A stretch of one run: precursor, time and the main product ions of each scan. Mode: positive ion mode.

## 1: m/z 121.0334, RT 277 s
> 30 %: 79.016,88.023,97.029,99.947,102.034,111.039 | 10–30 %: 79.096,85.000,99.909,102.870,105.032 | ≤ 10 %: 99.925,109.047

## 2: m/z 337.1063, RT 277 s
> 30 %: 337.108 | 10–30 %: 154.079,164.873,223.058,267.175,290.009,292.901,301.089,308.027,315.105,329.144 | ≤ 10 %: 151.098,151.149,265.945,270.101,279.091,294.727,295.988,297.101,300.113,308.900,319.123

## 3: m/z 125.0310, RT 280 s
> 30 %: 84.958,125.034

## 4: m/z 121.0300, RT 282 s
> 30 %: 79.015,97.029,102.971 | 10–30 %: 99.864

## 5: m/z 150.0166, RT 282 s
> 30 %: 80.009,118.964,119.036,132.003

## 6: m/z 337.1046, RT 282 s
> 30 %: 218.068,337.105 | 10–30 %: 152.136,157.080,167.109,177.944,234.925,256.054,277.142,295.021,296.943,299.955,303.297,316.883,321.314,331.214 | ≤ 10 %: 206.827

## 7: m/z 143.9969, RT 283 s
> 30 %: 84.958,91.029,103.049,122.017 | 10–30 %: 92.107,101.025,121.964 | ≤ 10 %: 125.990

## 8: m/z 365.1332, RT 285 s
> 30 %: 188.920,209.017,217.916,218.932,286.173,304.944,323.227,359.255,363.033,365.136 | 10–30 %: 98.928,227.162,295.093,307.076,358.905

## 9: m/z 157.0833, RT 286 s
> 30 %: 106.993,115.074,117.960,139.113,145.043,147.054,157.084

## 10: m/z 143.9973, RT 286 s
> 30 %: 84.961,92.041,122.015,125.988

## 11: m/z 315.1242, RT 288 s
> 30 %: 86.107,96.939,140.073,149.059,193.085,193.104,229.024,297.207,313.153 | 10–30 %: 125.039,149.174,219.024,250.939,282.994

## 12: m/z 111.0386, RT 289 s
> 30 %: 87.505,98.513

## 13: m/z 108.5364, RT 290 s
> 30 %: 87.005,96.008,98.881 | 10–30 %: 98.904

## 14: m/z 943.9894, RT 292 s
> 30 %: 157.087,326.294,382.355,392.399,523.903,638.103,672.811,729.669,760.019,785.416,787.764,820.470,862.968,868.038,886.373,908.210,940.978,941.026,943.995 | 10–30 %: 540.902,612.783,870.735

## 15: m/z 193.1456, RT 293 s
> 30 %: 82.069,83.071,115.095,135.044,138.129,140.999,141.969,156.015,180.013 | 10–30 %: 83.090

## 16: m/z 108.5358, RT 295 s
> 30 %: 86.005,87.004,90.945,95.015 | 10–30 %: 78.113,104.099

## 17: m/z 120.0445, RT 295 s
> 30 %: 84.956 | 10–30 %: 102.735

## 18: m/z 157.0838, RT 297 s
> 30 %: 96.480,99.592,132.506,140.069,157.083

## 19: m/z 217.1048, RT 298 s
> 30 %: 109.101,125.095,135.965,169.992,185.087,195.004,217.105 | 10–30 %: 151.937,176.975,215.038

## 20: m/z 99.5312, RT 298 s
> 30 %: 88.023,97.004,97.029

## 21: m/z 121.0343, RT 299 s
> 30 %: 75.008,88.024,101.051,105.071,106.033,111.037 | 10–30 %: 79.017,88.060,98.030,99.876

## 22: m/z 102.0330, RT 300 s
> 30 %: 79.017,87.995,88.024,97.029,102.035

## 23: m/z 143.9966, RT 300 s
> 30 %: 84.958,116.008,125.992,133.028,143.995 | 10–30 %: 122.019

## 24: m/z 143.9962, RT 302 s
> 30 %: 84.960,111.039,120.024,125.985

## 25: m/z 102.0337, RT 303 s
> 30 %: 79.018,84.961,91.029,97.026 | 10–30 %: 88.022 | ≤ 10 %: 97.082

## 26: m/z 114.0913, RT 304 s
> 30 %: 114.091 | 10–30 %: 105.957

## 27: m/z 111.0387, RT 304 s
> 30 %: 77.997,87.000,88.019,90.004,90.024,99.017 | 10–30 %: 106.031

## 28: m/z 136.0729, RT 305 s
> 30 %: 91.052,98.987,126.030,136.071

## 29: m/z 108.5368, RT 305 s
> 30 %: 87.004,98.021,107.022 | 10–30 %: 78.000,88.027,90.913,98.879 | ≤ 10 %: 87.065

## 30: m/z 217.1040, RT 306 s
> 30 %: 157.081,217.104 | 10–30 %: 141.051,167.039,173.132,193.962,194.940,194.990

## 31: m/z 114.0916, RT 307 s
> 30 %: 114.091 | 10–30 %: 96.961

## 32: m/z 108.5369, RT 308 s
> 30 %: 98.511 | 10–30 %: 97.514,99.021,105.010

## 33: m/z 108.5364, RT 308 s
> 30 %: 97.516,98.512 | 10–30 %: 96.086,96.247,99.011

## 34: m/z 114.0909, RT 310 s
> 30 %: 114.091 | 10–30 %: 97.060

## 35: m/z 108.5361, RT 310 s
> 30 %: 86.004,86.090,86.107,87.004,95.009,95.028,96.008,97.989,98.011

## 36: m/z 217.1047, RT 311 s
> 30 %: 113.961,181.154,186.054,194.896,194.976,199.129,217.103 | 10–30 %: 162.016,193.030,193.895,194.948,195.082

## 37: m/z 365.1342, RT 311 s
> 30 %: 80.973,233.079,270.994,296.950,304.118,340.046,347.280,363.150,365.134 | 10–30 %: 324.264,340.170,347.320 | ≤ 10 %: 106.903

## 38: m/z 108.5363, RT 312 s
> 30 %: 87.004,105.016,107.002 | 10–30 %: 98.958

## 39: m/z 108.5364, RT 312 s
> 30 %: 89.505,98.512 | 10–30 %: 104.034 | ≤ 10 %: 83.951,106.599

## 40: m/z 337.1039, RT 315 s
> 30 %: 173.077,217.866,295.045,321.164,337.101 | 10–30 %: 205.025,261.053,295.960,309.117,319.183,324.064,326.933,335.344

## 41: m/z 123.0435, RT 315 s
> 30 %: 79.017,88.023,97.028,100.033,102.033 | 10–30 %: 82.022,91.022,94.029,99.953,100.088,102.850,111.038,123.047 | ≤ 10 %: 99.985,100.120,102.129,108.970

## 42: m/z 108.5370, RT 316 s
> 30 %: 87.004,95.030,99.041 | 10–30 %: 96.008

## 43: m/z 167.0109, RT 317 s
> 30 %: 84.959,117.001,120.980,131.070,143.997 | 10–30 %: 162.006

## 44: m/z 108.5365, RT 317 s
> 30 %: 87.003,89.508,97.513,98.512 | 10–30 %: 89.540,89.909,94.512,98.805 | ≤ 10 %: 95.953

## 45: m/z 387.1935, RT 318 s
> 30 %: 175.013,331.130,387.195 | 10–30 %: 97.098,176.026,227.054,231.089,238.878,243.124,274.988,275.054,287.044,329.317,332.143,333.131,334.253,348.941,356.247,357.915,359.881,364.910,385.295

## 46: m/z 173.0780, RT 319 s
> 30 %: 97.991,114.086,131.927,131.996,132.927,133.967,149.937,150.014,155.110,171.079,173.081 | 10–30 %: 133.931,151.008,152.838

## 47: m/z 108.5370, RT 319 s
> 30 %: 97.515,98.511 | 10–30 %: 81.938,87.005,96.513,98.669

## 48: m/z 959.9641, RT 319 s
> 30 %: 442.498,552.859,959.968 | 10–30 %: 220.931,299.907,315.038,333.065,343.165,374.981,400.839,467.897,478.796,482.772,487.777,540.851,624.705,654.735,688.760,740.043,744.712,886.857,927.802

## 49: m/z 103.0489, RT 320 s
> 30 %: 90.019,92.044,103.049 | 10–30 %: 79.020,84.974,88.019 | ≤ 10 %: 91.892,97.967

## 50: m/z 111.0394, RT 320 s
> 30 %: 87.004,88.019,97.029,99.011,111.037 | 10–30 %: 91.118

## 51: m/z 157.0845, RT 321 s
> 30 %: 129.837,134.062,157.083 | 10–30 %: 111.076

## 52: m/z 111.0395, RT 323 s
> 30 %: 87.006,96.008,99.014,100.011

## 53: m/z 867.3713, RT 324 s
> 30 %: 453.166 | 10–30 %: 224.033,423.078,437.241,454.175,722.353,822.356 | ≤ 10 %: 254.073,380.678,437.199,452.106,453.489,453.692,455.171,456.164,461.184,469.706,505.816,583.204,652.526,734.500,840.348

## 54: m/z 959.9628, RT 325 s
> 30 %: 431.944,759.142,806.736,815.847,818.495,885.326,892.997,923.007,929.457,959.964 | 10–30 %: 132.982,441.136,495.102,497.955,611.799,633.836,755.816,763.047,844.601,884.953,956.771,957.982

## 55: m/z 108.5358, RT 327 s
> 30 %: 97.515,98.011,98.514 | 10–30 %: 98.966

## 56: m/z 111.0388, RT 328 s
> 30 %: 83.050,87.002,88.023,99.011 | 10–30 %: 107.985

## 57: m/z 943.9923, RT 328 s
> 30 %: 304.954,783.166,943.996 | 10–30 %: 211.100,253.148,334.017,343.084,418.991,447.139,454.840,468.667,588.376,588.810,598.804,622.903,691.690,709.020,710.709,730.840,741.190,765.140,784.558

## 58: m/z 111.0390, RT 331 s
> 30 %: 97.030,99.014 | 10–30 %: 100.082,101.001 | ≤ 10 %: 101.974

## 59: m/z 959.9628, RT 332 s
> 30 %: 217.118,225.001,390.212,394.990,488.748,570.949,580.987,678.002,728.955,745.906,836.806,837.669,838.717,866.246,897.897,932.877,959.964 | 10–30 %: 495.845,503.216,548.748,801.982,957.975

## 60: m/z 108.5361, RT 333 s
> 30 %: 86.004,87.000,96.006

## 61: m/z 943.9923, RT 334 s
> 30 %: 120.000,804.591,943.988 | 10–30 %: 300.868,308.851,332.945,340.761,367.764,417.011,444.692,469.024,525.032,724.823,726.311,738.654,807.785,828.557,872.946,882.925,885.076,899.256,941.068

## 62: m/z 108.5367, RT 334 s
> 30 %: 98.015,98.511 | ≤ 10 %: 98.695,98.756

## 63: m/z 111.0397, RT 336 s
> 30 %: 87.004,88.019,91.025,97.029,99.012,107.020

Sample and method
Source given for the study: Homo sapiens
MS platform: maXis
Material: personal beauty product
Method: UPLC-Q-TOF maXis positive mode
Project: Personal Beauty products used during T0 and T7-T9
